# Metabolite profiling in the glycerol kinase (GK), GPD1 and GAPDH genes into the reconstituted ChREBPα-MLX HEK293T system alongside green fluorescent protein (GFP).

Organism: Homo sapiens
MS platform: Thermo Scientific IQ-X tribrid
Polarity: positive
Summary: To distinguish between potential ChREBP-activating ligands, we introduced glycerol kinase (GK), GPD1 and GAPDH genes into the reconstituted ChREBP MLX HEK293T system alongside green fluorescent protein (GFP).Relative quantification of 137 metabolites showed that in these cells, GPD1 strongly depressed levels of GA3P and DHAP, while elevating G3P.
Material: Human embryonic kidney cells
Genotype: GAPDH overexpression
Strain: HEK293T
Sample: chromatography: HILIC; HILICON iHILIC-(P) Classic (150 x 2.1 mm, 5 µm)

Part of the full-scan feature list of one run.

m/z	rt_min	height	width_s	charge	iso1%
249.999	8.45	9.3e5	11	-	-
216.015	8.45	8.8e5	6	-	-
90.091	8.45	7.4e5	8	-	-
144.982	8.45	7.2e5	11	-	-
83.060	8.45	7.1e5	8	-	-
228.100	8.48	1.6e7	8	1	7
324.060	8.48	2.5e6	8	1	9
123.055	8.48	2.2e6	26	-	-
147.077	8.48	2.2e6	8	1	4
171.149	8.48	1.2e6	11	-	-
98.071	8.50	1.5e6	11	1	3
124.087	8.50	7.5e5	9	1	7
335.075	8.63	1.0e6	8	1	10
136.062	8.63	9.5e5	19	-	-
428.038	8.66	9.4e6	8	1	11
248.077	8.74	4.9e6	11	1	9
205.082	8.74	1.3e6	6	1	7
399.145	8.84	5.7e6	13	1	17
298.097	8.84	1.5e6	6	1	11
229.103	8.84	1.4e6	6	-	-
385.128	8.84	1.3e6	6	1	15
379.129	8.84	1.1e6	6	1	14
354.124	8.84	1.1e6	8	-	-
191.066	8.84	7.9e5	9	-	-
243.027	8.84	7.6e5	6	1	6
98.071	8.92	2.0e6	6	1	4
124.087	8.92	1.2e6	6	1	5
223.075	8.95	2.4e7	9	1	7
134.027	8.97	9.1e5	9	1	4
308.092	9.05	2.1e6	30	1	10
405.011	9.08	3.1e6	8	1	10
584.090	9.08	1.1e6	8	1	18
132.077	9.16	5.9e6	11	1	4
104.071	9.18	1.0e6	22	1	4
228.100	9.24	1.3e7	30	-	-
176.038	9.34	1.5e6	9	1	6
104.107	9.37	6.8e7	11	1	6
405.010	9.37	9.4e5	8	1	10
274.015	9.37	8.5e5	8	1	5
243.074	9.37	8.1e5	9	1	6
422.037	9.37	8.1e5	8	1	9
277.103	9.39	9.4e5	8	1	10
337.172	9.39	8.0e5	8	1	11
123.040	9.44	7.6e5	6	1	3
508.004	9.47	1.6e7	9	1	12
529.973	9.47	9.2e6	9	1	24
571.000	9.47	2.1e6	9	1	28
136.062	9.54	2.0e6	26	1	5
305.099	9.57	7.3e6	8	1	12
148.061	9.57	4.3e6	8	1	5
343.055	9.57	1.6e6	8	1	11
238.038	9.59	8.2e5	8	1	7
212.095	9.64	4.9e6	62	1	7
277.104	9.78	1.0e6	8	1	11
132.077	9.78	8.0e5	37	-	-
265.112	9.83	9.4e6	14	1	12
122.071	9.83	1.5e6	14	1	6
263.088	9.85	2.5e6	8	1	9
245.077	9.85	1.1e6	8	1	9
242.642	9.88	1.0e7	9	2	24
613.160	9.88	6.3e6	8	1	25
249.072	9.88	1.7e6	8	1	8
484.278	9.88	9.1e5	9	1	26
256.031	10.01	1.8e6	8	1	14
104.071	10.01	1.2e6	88	1	4
171.113	10.01	9.8e5	115	1	8
230.991	10.01	8.4e5	8	1	7
506.946	10.17	1.0e6	8	1	25
484.977	10.19	2.7e6	8	1	11
502.003	10.19	1.4e6	8	1	11
444.032	10.19	1.0e6	8	1	12
104.107	10.27	3.8e6	14	1	5
260.197	10.30	3.1e6	8	1	12
118.086	10.35	1.7e6	310	1	5
250.038	10.51	6.8e6	11	1	8
483.993	10.51	1.5e6	9	1	10
175.144	10.69	1.5e6	10	1	8
206.152	10.82	5.0e6	13	2	24
523.999	10.96	2.1e6	10	1	12
203.151	11.06	1.1e7	13	1	9
189.160	11.41	7.1e6	11	1	10
298.188	11.41	9.2e5	14	1	14
133.097	11.54	3.3e6	11	1	5
185.129	11.60	1.4e6	16	2	19
369.251	11.62	3.5e6	13	1	18
322.078	11.65	1.2e7	8	1	12
360.034	11.65	5.7e6	8	1	12
344.060	11.65	1.6e6	8	1	13
304.067	11.65	1.3e6	8	1	11
228.100	11.67	7.7e6	13	1	8
357.251	11.70	1.5e6	13	1	18
114.066	11.86	1.7e6	6	-	-
189.135	11.91	7.3e5	13	1	7
243.158	11.97	2.2e6	11	2	23
161.129	11.97	1.5e6	13	1	7
257.933	12.40	1.1e6	10	-	-
246.182	12.42	3.5e6	11	1	11
84.081	12.48	1.5e6	10	-	-
228.100	12.58	7.1e6	21	1	7
212.096	12.58	3.2e6	22	1	7
147.113	12.61	1.9e7	13	1	7
130.086	12.61	7.1e6	13	1	6
84.081	12.64	4.1e6	14	1	6
102.091	12.64	1.0e6	16	1	6
128.071	12.64	8.7e5	22	1	7
84.081	12.77	1.1e6	10	-	-
175.119	12.98	1.5e7	16	1	7
130.098	12.98	2.2e6	13	1	6
127.098	12.98	1.0e6	13	1	5
189.135	13.27	8.1e5	13	1	7
208.939	14.93	2.2e6	20	1	1
234.918	14.95	1.2e7	18	1	2
168.946	14.95	1.2e7	22	1	1
274.911	14.95	9.9e6	18	1	2
340.883	14.95	5.4e6	17	1	3
380.876	14.95	3.4e6	17	1	4
446.847	14.95	2.4e6	17	1	5
318.901	14.95	1.7e6	18	1	4
486.840	14.95	1.5e6	17	1	5
552.812	14.95	1.4e6	15	1	6
424.866	14.95	8.0e5	15	1	5
296.919	14.95	7.8e5	18	1	5
402.883	14.95	7.3e5	15	1	5
128.954	14.98	2.4e7	23	1	1
356.857	15.08	2.0e6	11	1	3
396.850	15.08	1.4e6	11	1	3
462.821	15.08	9.0e5	11	1	4
250.892	15.11	4.7e6	11	1	2
290.885	15.11	3.7e6	11	1	2
78.956	15.11	1.9e6	8	-	-
224.913	15.11	7.8e5	12	-	-
144.928	15.13	1.3e7	14	1	1
184.920	15.13	4.7e6	12	1	1
372.831	15.13	1.2e6	9	1	4
412.824	15.13	8.9e5	8	1	3
266.866	15.16	3.4e6	9	1	2
94.930	15.16	2.5e6	6	-	-
306.859	15.16	2.4e6	8	1	2
388.805	15.16	7.8e5	8	1	3
200.894	15.18	3.2e6	9	1	1
78.956	15.18	2.4e6	8	-	-
322.833	15.18	1.3e6	9	1	2
160.902	15.21	9.2e6	12	1	1
282.840	15.21	2.3e6	9	1	2
176.876	15.23	4.6e6	13	1	1
94.930	15.23	4.0e6	8	-	-
216.868	15.23	1.7e6	9	1	1
298.814	15.23	1.2e6	11	1	2
94.930	15.31	3.3e6	6	-	-
128.954	15.56	1.5e6	7	-	-
98.071	15.78	7.1e5	71	1	4
128.954	16.00	7.9e5	7	-	-
128.954	16.20	2.2e6	8	-	-
144.928	16.20	1.0e6	8	-	-
114.066	16.67	1.5e6	170	1	4
74.097	16.67	1.1e6	20	-	-
116.071	16.67	8.6e5	167	-	-
128.954	16.67	7.6e5	7	-	-
171.149	16.67	7.2e5	162	1	9
74.097	16.86	9.6e5	15	-	-
128.954	16.94	9.0e5	7	-	-
118.086	17.02	1.4e6	154	-	-
74.097	17.07	9.2e5	21	-	-
74.097	17.34	8.4e5	10	-	-
74.097	17.59	8.8e5	26	-	-
228.100	17.88	2.8e6	83	1	8
212.095	17.88	1.6e6	85	-	-
